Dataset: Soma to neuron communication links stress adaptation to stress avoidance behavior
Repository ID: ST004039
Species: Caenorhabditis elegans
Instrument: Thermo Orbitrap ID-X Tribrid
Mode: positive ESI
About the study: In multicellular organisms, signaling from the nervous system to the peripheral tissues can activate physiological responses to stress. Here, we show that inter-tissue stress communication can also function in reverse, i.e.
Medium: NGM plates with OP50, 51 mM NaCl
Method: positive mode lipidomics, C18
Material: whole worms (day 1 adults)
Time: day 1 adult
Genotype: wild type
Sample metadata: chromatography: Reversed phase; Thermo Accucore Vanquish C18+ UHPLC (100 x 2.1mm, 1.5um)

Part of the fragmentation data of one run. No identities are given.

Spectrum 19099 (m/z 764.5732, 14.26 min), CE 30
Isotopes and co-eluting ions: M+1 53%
> 102.1276   100

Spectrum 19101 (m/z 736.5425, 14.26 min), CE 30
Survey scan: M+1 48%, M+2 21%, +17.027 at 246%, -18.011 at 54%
> 551.3290   100
> 607.3924   70
> 495.2641   46
> 330.9264   22
> 736.5359   21
> 672.3753   21
> 218.9750   21
> 117.8886   19
> 127.0680   19
> 156.1933   19

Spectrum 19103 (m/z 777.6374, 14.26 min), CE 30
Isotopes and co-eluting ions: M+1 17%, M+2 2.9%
> 184.0733   100
> 185.0765   21
> 186.0775   7
> 86.0962   3

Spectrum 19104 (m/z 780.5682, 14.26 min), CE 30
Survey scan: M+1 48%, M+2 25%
> 118.1224   100
> 86.0963   3

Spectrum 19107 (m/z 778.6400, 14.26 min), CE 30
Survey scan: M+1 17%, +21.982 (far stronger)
> 184.0731   100
> 185.0766   32
> 186.0777   17
> 116.1432   11
> 86.0962   3

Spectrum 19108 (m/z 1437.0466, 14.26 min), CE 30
> 184.0728   100
> 598.6923   9
> 250.0828   9
> 406.5113   8

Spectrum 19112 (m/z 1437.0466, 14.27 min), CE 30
> 184.0731   100
> 577.5237   24
> 809.3250   18
> 261.0147   17
> 186.8225   17

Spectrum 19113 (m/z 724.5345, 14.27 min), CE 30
> 496.2672   100
> 552.3306   78
> 495.2640   70
> 553.3405   70
> 608.3897   68
> 609.3882   67
> 239.7249   52
> 197.0443   49
> 115.9684   45

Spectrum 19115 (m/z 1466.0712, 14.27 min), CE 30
> 184.0733   100
> 539.3659   42
> 692.5131   34
> 1158.4512   32
> 728.1775   30

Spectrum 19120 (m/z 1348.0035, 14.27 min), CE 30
> 685.4349   100
> 686.4385   16

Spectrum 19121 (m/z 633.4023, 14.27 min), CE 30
> 248.3994   100
> 106.0603   92
> 131.4960   79
> 66.9874   76

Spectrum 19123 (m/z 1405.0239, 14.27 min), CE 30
> 570.5477   100
> 571.5596   67
> 274.8257   53
> 262.3408   50
> 170.6183   48

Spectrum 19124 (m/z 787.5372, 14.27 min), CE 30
> 184.0731   100
> 185.0766   11
> 86.0961   3

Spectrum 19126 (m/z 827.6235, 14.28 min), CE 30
> 184.0734   100
> 185.0770   19
> 753.1202   12
> 226.7412   12
> 296.0893   11
> 363.4334   11

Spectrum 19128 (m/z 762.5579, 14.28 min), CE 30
> 100.1118   100
> 184.0730   74
> 270.3315   17
> 225.9688   16
> 609.9369   16
> 246.7718   15

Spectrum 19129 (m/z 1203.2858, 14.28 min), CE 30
> 545.1999   100
> 1092.5923   96
> 689.2777   94
> 867.3035   90
> 188.0493   89
> 277.1863   88
> 568.6027   87
> 1077.2050   87
> 1009.6183   86
> 600.0508   85
> 495.1946   84
> 389.9153   84
> 222.1770   84
> 668.3177   83
> 1183.5131   83
> 185.1275   82
> 541.5117   81
> 661.2527   81
> 128.8994   80
> 1196.8534   80
> 141.9764   80
> 1096.9656   80
> 245.0591   78
> 819.2476   76
> 1067.1824   76
> 519.0235   76
> 418.7648   76
> 127.1512   76
> 295.8195   76
> 236.8112   75
> 963.2327   75
> 386.3987   74
> 166.1134   74
> 304.2220   73
> 820.2200   73
> 242.2489   73

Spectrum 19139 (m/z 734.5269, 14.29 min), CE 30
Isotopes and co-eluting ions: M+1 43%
> 565.5208   100
> 89.0042   22
> 336.0269   22
> 160.3632   21

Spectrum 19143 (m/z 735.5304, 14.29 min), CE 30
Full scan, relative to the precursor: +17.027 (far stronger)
> 185.1281   100
> 566.5185   100
> 266.7250   49
> 100.9326   45

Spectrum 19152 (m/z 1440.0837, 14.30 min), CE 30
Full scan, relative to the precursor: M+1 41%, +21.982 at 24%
> 184.0739   100
> 691.7080   63
> 726.2674   63
> 183.9202   53

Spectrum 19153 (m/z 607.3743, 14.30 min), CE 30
> 495.2655   100
> 439.2029   39
> 551.3282   27
> 383.1407   10
> 496.2690   5

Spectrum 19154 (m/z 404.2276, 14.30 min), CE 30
> 60.9476   100
> 88.1117   89
> 70.1333   86
> 64.1182   83

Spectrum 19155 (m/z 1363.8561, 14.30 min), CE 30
> 701.4072   100
> 702.4122   45
> 1128.2794   23
> 201.8821   22
> 392.9643   21
> 384.2390   18

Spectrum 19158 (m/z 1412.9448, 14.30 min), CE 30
> 1329.7665   100
> 184.0724   92
> 168.1816   88
> 334.2405   83

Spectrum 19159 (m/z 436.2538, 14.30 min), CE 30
> 149.0235   100
> 262.0940   29
> 83.0579   28
> 345.0436   26

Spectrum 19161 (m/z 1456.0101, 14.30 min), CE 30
> 925.7010   100
> 234.5808   69
> 165.1208   67

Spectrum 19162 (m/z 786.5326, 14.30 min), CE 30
> 184.0732   100

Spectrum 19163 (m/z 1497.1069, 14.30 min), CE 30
> 184.0735   100
> 603.5392   51
> 604.5372   47
> 501.7774   27

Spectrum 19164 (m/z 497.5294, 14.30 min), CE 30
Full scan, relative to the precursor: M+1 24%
> 83.0852   100
> 97.1014   96
> 71.0855   89
> 310.2169   84
> 133.0863   82
> 371.7517   79
> 392.0053   79

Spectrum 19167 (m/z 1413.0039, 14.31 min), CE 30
> 611.5412   100
> 184.0738   74
> 1113.5139   17
> 187.1562   16

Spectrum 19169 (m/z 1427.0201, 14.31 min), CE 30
> 184.0735   100
> 1161.7072   92
> 1167.8691   89
> 289.0755   81

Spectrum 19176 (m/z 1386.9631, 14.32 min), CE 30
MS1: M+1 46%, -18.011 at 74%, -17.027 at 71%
> 1125.5222   100
> 245.1038   93
> 998.0900   81
> 304.0836   79

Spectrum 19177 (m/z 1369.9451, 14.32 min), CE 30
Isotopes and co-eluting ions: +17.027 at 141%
> 607.3893   100
> 551.3286   94
> 663.4561   93
> 495.2634   39
> 1297.2828   20
> 408.3328   17

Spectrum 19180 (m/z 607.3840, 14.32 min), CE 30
> 495.2653   100
> 439.2028   41
> 551.3281   29
> 383.1408   10
> 496.2690   5
> 607.3917   4

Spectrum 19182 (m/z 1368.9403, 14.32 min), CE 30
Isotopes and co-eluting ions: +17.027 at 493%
> 1121.3817   100
> 363.5257   95
> 164.1768   82

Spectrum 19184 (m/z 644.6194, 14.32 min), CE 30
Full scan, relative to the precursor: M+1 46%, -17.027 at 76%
> 89.0595   100
> 113.0595   90
> 133.0860   81
> 83.0491   63
> 111.1164   48
> 223.0732   41

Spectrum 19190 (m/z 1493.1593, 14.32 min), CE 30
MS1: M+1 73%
> 184.0731   100
> 775.6228   5

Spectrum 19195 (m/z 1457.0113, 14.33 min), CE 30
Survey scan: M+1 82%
> 207.1694   100
> 558.7795   86
> 444.7810   76
> 367.9252   75

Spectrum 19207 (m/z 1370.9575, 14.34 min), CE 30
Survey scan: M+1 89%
> 551.3323   100
> 663.4532   99
> 607.3917   96
> 495.2643   41
> 1078.9705   27

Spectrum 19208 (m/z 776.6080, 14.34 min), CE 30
> 184.0733   100
> 185.0765   13
> 86.0962   3

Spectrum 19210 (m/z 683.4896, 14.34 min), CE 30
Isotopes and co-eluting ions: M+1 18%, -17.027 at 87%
> 553.3295   100
> 192.8306   66
> 76.9415   64
> 373.0724   62
> 205.1739   58
